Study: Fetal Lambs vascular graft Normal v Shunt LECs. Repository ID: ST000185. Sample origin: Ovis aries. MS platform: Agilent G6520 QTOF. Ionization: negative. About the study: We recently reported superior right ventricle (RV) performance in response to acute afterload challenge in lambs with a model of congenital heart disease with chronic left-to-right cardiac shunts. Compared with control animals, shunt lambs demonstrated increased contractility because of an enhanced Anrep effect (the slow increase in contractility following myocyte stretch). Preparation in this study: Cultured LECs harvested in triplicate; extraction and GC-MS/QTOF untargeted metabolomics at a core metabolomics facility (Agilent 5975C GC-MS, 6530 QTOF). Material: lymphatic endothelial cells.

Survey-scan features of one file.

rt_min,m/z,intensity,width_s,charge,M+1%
18.86,509.998,8.5e2,8,-,-
18.86,159.012,8.4e2,31,-,-
18.86,485.976,8.3e2,14,-,-
18.86,250.017,8.2e2,7,-,-
18.86,883.001,8.2e2,28,-,-
18.88,311.168,1.1e3,66,-,-
18.90,232.925,1.3e3,12,-,-
18.90,196.876,1.3e3,25,-,-
18.90,192.883,1.2e3,36,-,-
18.90,477.985,1.2e3,5,-,-
18.90,414.826,1.0e3,13,-,-
18.91,537.989,1.3e3,12,-,-
18.91,265.148,1.1e3,25,-,-
18.93,416.807,8.7e2,33,-,-
18.95,623.945,1.6e3,17,1,45
18.95,410.853,1.3e3,16,-,-
18.95,223.023,1.1e3,7,-,-
18.95,1031.012,1.0e3,89,-,-
18.96,176.974,1.2e3,11,-,-
18.96,263.979,1.2e3,7,-,-
18.96,161.003,1.0e3,9,-,-
18.96,543.947,8.4e2,7,-,-
18.98,516.022,1.3e3,8,-,-
19.00,252.903,1.3e3,8,-,-
19.00,177.037,8.1e2,12,-,-
19.01,116.956,1.8e3,39,-,-
19.01,645.926,1.2e3,15,-,-
19.01,436.858,1.1e3,9,-,-
19.01,278.942,1.1e3,63,-,-
19.01,134.962,1.1e3,17,-,-
19.01,280.939,9.0e2,15,-,-
19.03,866.005,1.4e3,181,-,-
19.03,251.020,8.5e2,8,-,-
19.06,323.930,1.5e3,12,-,-
19.06,695.938,1.4e3,8,1,31
19.06,324.929,1.3e3,11,-,-
19.06,406.862,8.3e2,16,-,-
19.08,436.868,1.7e3,5,1,25
19.08,356.936,9.8e2,6,-,-
19.08,478.886,9.3e2,7,-,-
